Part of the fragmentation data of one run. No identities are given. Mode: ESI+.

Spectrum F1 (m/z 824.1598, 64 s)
mz,intensity
622.028,100
203.137,32
623.025,11
132.099,7
621.949,4
204.144,3
157.131,3

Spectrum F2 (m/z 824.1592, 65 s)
mz,intensity
622.029,100
203.139,33
623.028,13
132.102,11
204.136,4
157.130,3

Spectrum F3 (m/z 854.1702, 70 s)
mz,intensity
233.149,100
622.031,16
234.154,11
215.135,10
132.103,6
233.119,6
187.145,5
204.089,5
202.080,4
623.036,4

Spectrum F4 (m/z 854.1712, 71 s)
mz,intensity
233.148,100
622.032,22
234.153,11
187.143,8
233.115,6
215.140,6
216.150,5
229.157,4
188.153,4
229.108,4
233.075,3
247.114,3
564.093,3

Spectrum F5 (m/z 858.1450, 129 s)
mz,intensity
622.027,100
237.123,45
166.086,45
623.040,12
167.086,9
191.118,9
250.091,8
164.071,7
176.092,5
232.167,5
238.116,5
455.992,5
120.081,5
104.051,4

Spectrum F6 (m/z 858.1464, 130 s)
mz,intensity
622.028,100
237.123,45
166.088,38
623.029,15
167.090,12
238.122,8
191.113,6
127.033,6
211.991,5
155.078,5
621.931,4
202.013,4
722.010,4
219.099,4

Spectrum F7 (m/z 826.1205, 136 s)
mz,intensity
622.030,100
188.069,60
205.096,32
623.031,18
189.073,7
146.057,4
206.105,4
539.999,2
624.036,2

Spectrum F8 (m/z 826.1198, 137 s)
mz,intensity
622.030,100
188.070,54
623.029,16
205.096,11
189.074,8
146.060,3
624.038,2

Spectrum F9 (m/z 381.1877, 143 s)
mz,intensity
252.073,100
162.076,58
136.061,57
192.051,34
188.057,32
206.064,24
234.061,19
120.082,10
175.086,10
137.049,9
216.051,9
110.058,8
130.053,7
110.071,7

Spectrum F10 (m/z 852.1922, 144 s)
mz,intensity
231.170,100
622.033,39
229.155,29
232.174,14
116.071,6
623.031,5
185.171,4
132.103,3
230.153,2

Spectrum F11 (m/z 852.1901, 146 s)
mz,intensity
231.170,100
622.032,40
229.156,26
232.172,12
623.026,7
116.072,6
230.157,6
229.130,4
132.099,2
185.167,2
233.168,2

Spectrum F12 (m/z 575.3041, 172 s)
mz,intensity
185.164,100
213.159,44
186.168,16
300.187,10
575.312,9
234.145,8
333.209,8
147.076,8
243.128,7
102.055,7
183.147,6
240.121,6
214.162,6
547.307,5

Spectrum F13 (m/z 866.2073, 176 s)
mz,intensity
245.185,100
622.026,26
246.187,15
86.096,6
199.182,2
247.166,2

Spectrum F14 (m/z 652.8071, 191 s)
mz,intensity
314.176,100
342.179,50
129.102,43
399.266,36
229.091,33
199.108,32
563.314,25
211.146,22
540.278,21
296.161,20
427.254,16
257.129,16
637.359,15
467.267,14

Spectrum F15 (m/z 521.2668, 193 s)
mz,intensity
330.179,100
259.101,96
120.083,48
129.102,45
312.165,37
229.153,35
86.098,32
358.170,32
242.147,30
187.145,28
260.158,27
110.070,25
136.074,25
84.081,21

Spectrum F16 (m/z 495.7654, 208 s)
mz,intensity
493.280,100
265.086,19
197.127,16
129.103,12
110.070,11
493.223,10
493.198,9
450.239,8
143.121,7
214.189,6
102.058,6
136.074,6
229.196,6
86.096,6

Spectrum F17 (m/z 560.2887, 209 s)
mz,intensity
201.123,100
229.119,57
358.195,49
173.127,30
129.100,29
301.190,29
227.103,25
156.074,23
197.124,23
147.112,22
187.111,22
344.147,21
203.102,21
230.115,20

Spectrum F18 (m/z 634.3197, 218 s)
mz,intensity
229.154,100
316.184,76
471.260,65
358.167,47
147.078,47
340.163,42
279.131,41
632.344,39
443.255,34
211.143,32
245.116,31
187.143,30
110.073,30
518.258,29

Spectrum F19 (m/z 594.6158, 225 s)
mz,intensity
159.112,100
187.107,79
129.103,66
226.115,32
301.190,32
201.087,18
585.259,17
213.089,17
188.111,17
213.161,15
215.141,15
496.233,14
169.096,14
229.159,14

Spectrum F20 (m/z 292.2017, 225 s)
mz,intensity
147.044,100
204.103,24
119.047,23
91.053,13
120.082,12
120.052,8
278.053,8
84.076,7
241.062,6
186.065,6
143.116,6
187.039,6
177.037,6
85.011,6

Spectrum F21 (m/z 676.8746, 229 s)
mz,intensity
129.102,100
676.873,74
147.077,65
260.161,50
226.118,40
547.294,31
212.102,30
585.259,29
244.130,28
649.833,27
655.950,26
211.145,26
532.269,25
185.091,25

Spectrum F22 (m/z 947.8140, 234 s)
mz,intensity
229.155,100
357.217,21
230.157,17
186.076,6
358.206,5
204.085,5
340.184,4
373.143,4
242.149,4
217.122,3
341.188,3
688.344,3
189.119,3
203.101,3

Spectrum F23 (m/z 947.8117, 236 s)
mz,intensity
229.154,100
357.210,22
230.160,20
185.157,5
340.208,5
207.067,5
945.020,5
667.841,4
138.048,4
168.069,4
491.274,4
944.532,4
257.136,4
945.499,4

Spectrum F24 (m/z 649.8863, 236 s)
mz,intensity
201.123,100
282.180,54
444.280,53
173.130,45
357.249,38
183.112,34
557.375,17
445.281,15
147.113,14
136.075,14
129.099,13
283.184,11
229.121,11
414.233,10

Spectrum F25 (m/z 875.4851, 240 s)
mz,intensity
215.139,100
286.176,21
216.143,12
873.488,10
521.153,8
216.119,6
875.490,6
185.167,5
183.148,5
612.354,5
690.441,5
470.220,5
213.163,4
168.067,4

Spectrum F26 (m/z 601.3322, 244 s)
mz,intensity
489.273,100
234.108,85
211.143,73
478.230,71
229.154,65
147.077,61
183.146,50
392.221,37
245.130,32
217.132,28
377.177,27
490.267,27
217.079,22
129.100,22

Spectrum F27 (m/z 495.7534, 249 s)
mz,intensity
126.022,100
462.268,48
480.274,43
355.261,41
337.252,38
161.130,30
373.271,19
208.065,18
319.240,18
120.075,17
217.132,17
227.141,16
335.235,15
199.148,14

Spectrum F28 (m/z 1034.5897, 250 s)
mz,intensity
480.275,100
481.279,32
498.286,22
462.265,17
516.297,10
482.276,10
1031.584,10
499.289,7
1032.591,6
463.268,5
517.299,3
126.021,2
483.277,2
500.289,2

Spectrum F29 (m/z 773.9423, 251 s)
mz,intensity
480.277,100
481.280,29
498.287,25
462.266,19
516.297,9
482.278,8
499.291,7
463.270,5
126.021,3
517.299,3
337.252,2
355.263,2

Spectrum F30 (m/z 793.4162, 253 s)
mz,intensity
480.272,100
481.277,29
462.264,28
126.020,16
355.259,14
482.280,13
498.289,11
337.251,11
464.262,7
450.266,6
463.266,6
499.276,5
500.225,5
538.284,4

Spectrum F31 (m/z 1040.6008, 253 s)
mz,intensity
1031.590,100
480.280,78
1032.586,49
516.302,32
498.286,31
481.277,25
538.278,22
482.273,19
1033.582,18
1034.589,14
518.292,11
517.299,11
533.324,11
462.262,11

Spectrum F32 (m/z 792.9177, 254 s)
mz,intensity
480.275,100
462.264,34
481.287,24
482.274,15
126.022,10
463.269,9
355.257,7
480.217,6
498.270,6
516.292,6
483.286,5
226.123,4
536.236,4
464.256,4

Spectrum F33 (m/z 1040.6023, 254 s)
mz,intensity
480.275,100
1031.583,71
1032.587,47
498.287,38
516.297,30
481.281,28
533.314,15
538.276,15
1033.576,14
482.281,14
462.262,12
499.282,10
1034.589,9
539.275,8

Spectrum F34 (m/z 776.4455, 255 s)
mz,intensity
480.275,100
481.279,30
498.285,23
462.264,23
482.277,10
516.297,7
499.287,7
463.267,7
126.021,5
337.251,3
355.261,3
517.301,2
483.279,2

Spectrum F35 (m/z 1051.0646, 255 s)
mz,intensity
480.275,100
516.292,40
498.287,34
481.280,27
1032.586,20
1031.593,19
499.299,17
482.283,13
462.272,12
532.292,11
533.312,10
538.283,10
463.268,9
517.297,9

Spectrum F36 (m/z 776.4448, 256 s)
mz,intensity
480.275,100
481.279,30
462.264,24
498.286,23
482.275,9
499.288,8
516.298,8
463.268,7
126.021,4
337.251,4
500.288,3
464.264,3
355.261,2
483.276,2

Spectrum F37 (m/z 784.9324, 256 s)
mz,intensity
480.274,100
481.275,42
498.285,32
538.279,28
462.261,27
516.300,24
499.287,12
463.272,9
482.275,9
539.280,8
517.290,8
533.317,8
126.019,5
540.285,5

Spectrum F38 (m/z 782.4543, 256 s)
mz,intensity
480.274,100
498.288,44
481.279,31
538.281,30
516.302,18
462.262,17
517.302,10
499.281,10
533.312,9
482.271,7
126.022,7
463.266,7
337.255,6
532.304,5

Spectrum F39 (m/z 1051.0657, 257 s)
mz,intensity
480.276,100
498.283,27
462.267,23
481.282,23
517.298,20
1031.608,19
538.270,18
533.315,17
1032.611,17
516.294,16
1033.588,15
482.274,14
1032.558,12
499.280,10

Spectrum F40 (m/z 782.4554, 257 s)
mz,intensity
480.275,100
481.278,30
498.286,29
516.301,20
538.278,20
462.266,11
499.291,9
463.272,8
533.314,6
126.019,6
482.273,6
355.268,6
478.259,5
539.286,4

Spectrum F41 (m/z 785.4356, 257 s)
mz,intensity
480.278,100
481.281,39
498.286,34
538.275,29
462.265,25
539.284,13
499.289,13
516.296,11
482.279,10
533.324,9
480.221,8
540.280,8
463.262,7
337.251,6

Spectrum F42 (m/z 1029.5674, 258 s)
mz,intensity
480.275,100
498.286,25
481.278,24
462.265,19
516.297,8
499.289,6
482.277,6
463.267,6
496.270,3
126.021,3
517.300,2

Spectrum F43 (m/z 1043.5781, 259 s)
mz,intensity
480.277,100
1031.594,43
481.279,35
1032.586,30
498.285,28
1033.580,27
516.302,16
532.284,16
496.269,15
538.272,15
514.277,13
482.275,12
539.268,12
462.271,11

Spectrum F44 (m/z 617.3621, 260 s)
mz,intensity
214.154,100
263.138,100
197.127,79
242.147,57
355.232,36
539.996,34
183.146,34
224.136,33
503.282,28
129.103,25
211.140,24
337.219,18
187.103,18
212.097,18

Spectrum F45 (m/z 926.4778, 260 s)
mz,intensity
411.191,100
412.194,35
177.053,30
235.138,23
480.274,19
265.154,17
126.024,16
115.086,11
261.120,10
157.097,10
373.163,8
207.083,7
120.075,7
266.145,7

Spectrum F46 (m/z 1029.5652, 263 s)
mz,intensity
496.269,100
480.274,73
497.271,34
462.264,29
498.279,26
481.276,20
478.260,12
514.276,9
482.276,6
463.266,6
516.304,6
479.259,6
499.290,6
353.242,4

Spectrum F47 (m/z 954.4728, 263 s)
mz,intensity
441.199,100
265.151,44
442.202,35
177.051,27
496.268,13
462.261,10
442.166,7
572.209,7
266.143,6
443.217,6
265.103,5
478.265,5
229.154,5
291.136,5

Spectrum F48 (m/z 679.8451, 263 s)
mz,intensity
462.264,100
480.274,44
463.269,29
498.283,15
337.252,14
464.268,13
481.275,11
499.290,9
516.293,6
183.148,6
500.285,4
517.298,4
338.252,4
199.145,3

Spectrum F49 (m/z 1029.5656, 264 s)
mz,intensity
496.268,100
480.272,70
498.281,29
497.272,23
462.260,23
481.277,22
514.275,22
516.295,16
478.264,13
463.267,8
499.278,8
482.284,7
517.289,5
450.261,4

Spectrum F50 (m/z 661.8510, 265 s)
mz,intensity
331.193,100
259.090,68
241.080,26
577.329,26
430.260,22
231.095,21
332.197,18
372.173,15
261.135,12
260.094,12
317.206,11
376.202,11
201.129,11
234.145,10

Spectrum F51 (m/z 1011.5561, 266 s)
mz,intensity
496.269,100
497.269,29
498.284,22
480.276,19
478.258,17
499.281,9
126.021,7
479.252,6
460.253,5
481.280,5
462.257,5
353.244,4
86.096,3
355.264,3

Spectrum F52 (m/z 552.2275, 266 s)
mz,intensity
552.228,100
534.219,19
518.225,11
535.194,10
184.073,10
110.070,10
536.227,9
353.254,9
173.126,9
175.113,9
209.136,9
136.075,8
127.125,8
148.002,8

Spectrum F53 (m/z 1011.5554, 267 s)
mz,intensity
498.286,100
496.271,77
480.273,40
499.288,24
497.285,15
500.294,11
478.261,11
462.262,9
481.284,7
463.265,6
479.268,6
337.251,6
161.095,5
386.197,5

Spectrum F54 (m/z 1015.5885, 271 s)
mz,intensity
462.265,100
480.274,77
498.286,71
516.297,38
463.269,30
481.279,23
464.277,19
499.288,19
517.300,11
337.250,8
482.281,7
500.291,7
465.278,5
1015.596,5

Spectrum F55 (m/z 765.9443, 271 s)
mz,intensity
462.265,100
480.276,76
498.286,64
516.298,34
463.268,29
481.277,24
499.289,21
464.277,19
517.299,13
337.252,10
482.280,7
500.288,6
465.281,6
338.255,3

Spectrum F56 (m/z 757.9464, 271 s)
mz,intensity
464.279,100
462.266,81
498.285,37
480.269,28
465.280,25
516.303,24
482.299,12
500.316,11
466.273,11
337.252,11
481.279,10
517.304,10
463.281,7
463.258,7

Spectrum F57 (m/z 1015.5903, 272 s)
mz,intensity
462.264,100
480.275,71
498.286,69
516.297,38
463.267,30
499.288,20
481.278,19
464.270,12
517.301,11
1015.586,8
337.250,7
500.293,7
518.286,5
482.275,5

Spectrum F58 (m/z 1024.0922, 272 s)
mz,intensity
516.297,100
498.287,77
480.277,39
1015.597,36
517.299,31
462.268,29
499.294,22
1016.592,20
1017.589,17
481.281,15
518.302,13
500.290,10
463.263,8
1013.574,7

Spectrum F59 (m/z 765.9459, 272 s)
mz,intensity
462.265,100
480.273,71
498.284,70
516.299,39
463.268,35
481.281,21
499.290,18
517.301,16
337.247,13
464.275,12
500.287,10
482.280,10
518.300,5
465.281,5

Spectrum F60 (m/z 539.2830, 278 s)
mz,intensity
148.002,100
413.264,36
484.244,34
462.265,17
502.243,16
359.231,15
395.254,13
502.272,10
520.223,10
208.061,9
463.265,9
503.266,9
338.256,9
396.251,9

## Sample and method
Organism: Mus musculus
Mass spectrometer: maXis
Sample: treatment: gavage of Tyrosocholic acid; material: stomach; method: C18 reverse phase, ESI positive, maXis Impact HD; background: antibiotic treated (ampicillin, vancomycin, neomycin, metronidazole); health: healthy; extract: methanol-water (7:3)
Study: Antibiotic Mice All Tissue
Keywords: Antibiotics, Bile Acids, Mice tissue
